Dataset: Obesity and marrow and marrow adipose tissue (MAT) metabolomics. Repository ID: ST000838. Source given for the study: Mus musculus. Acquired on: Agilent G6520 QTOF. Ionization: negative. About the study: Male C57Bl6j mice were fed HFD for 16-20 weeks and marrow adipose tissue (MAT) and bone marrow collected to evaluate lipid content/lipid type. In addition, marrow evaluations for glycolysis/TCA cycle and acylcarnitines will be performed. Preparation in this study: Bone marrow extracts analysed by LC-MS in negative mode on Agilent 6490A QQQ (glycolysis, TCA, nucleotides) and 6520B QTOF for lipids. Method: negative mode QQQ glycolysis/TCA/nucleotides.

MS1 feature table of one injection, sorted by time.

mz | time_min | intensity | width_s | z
442.870 | 31.49 | 9.0e2 | 119 | 1
332.919 | 31.51 | 1.3e3 | 117 | -
326.022 | 31.51 | 9.5e2 | 13 | -
326.030 | 31.53 | 8.5e2 | 12 | -
488.280 | 31.54 | 1.3e3 | 27 | -
331.102 | 31.54 | 9.7e2 | 22 | -
635.360 | 31.54 | 8.5e2 | 93 | -
276.056 | 31.56 | 1.2e3 | 19 | -
199.807 | 31.59 | 1.3e3 | 49 | -
505.279 | 31.59 | 7.7e2 | 31 | -
276.052 | 31.63 | 1.2e3 | 61 | -
316.065 | 31.64 | 1.6e3 | 172 | -
119.020 | 31.64 | 1.4e3 | 54 | -
164.838 | 31.64 | 1.1e3 | 84 | -
515.288 | 31.64 | 1.1e3 | 20 | -
330.978 | 31.68 | 1.7e3 | 65 | -
293.183 | 31.68 | 9.6e2 | 25 | -
490.284 | 31.68 | 8.3e2 | 16 | -
191.021 | 31.68 | 8.2e2 | 117 | -
309.105 | 31.69 | 1.0e3 | 95 | -
531.292 | 31.69 | 7.8e2 | 11 | -
623.326 | 31.71 | 8.5e2 | 37 | -
250.982 | 31.73 | 1.3e3 | 16 | -
529.291 | 31.73 | 1.0e3 | 13 | -
171.139 | 31.73 | 8.6e2 | 30 | -
211.936 | 31.74 | 1.1e3 | 11 | -
341.034 | 31.76 | 1.3e3 | 99 | -
250.982 | 31.81 | 1.3e3 | 46 | -
241.220 | 31.81 | 7.9e2 | 65 | -
317.097 | 31.82 | 8.2e2 | 12 | -
235.927 | 31.82 | 7.8e2 | 6 | -
293.180 | 31.84 | 8.8e2 | 57 | -
270.900 | 31.86 | 8.7e2 | 7 | -
257.928 | 31.87 | 1.5e3 | 138 | -
257.821 | 31.87 | 9.2e2 | 45 | -
445.237 | 31.87 | 9.2e2 | 20 | -
250.045 | 31.89 | 8.3e2 | 9 | -
335.907 | 31.91 | 1.3e3 | 9 | -
488.280 | 31.91 | 1.2e3 | 32 | -
326.026 | 31.91 | 1.1e3 | 19 | -
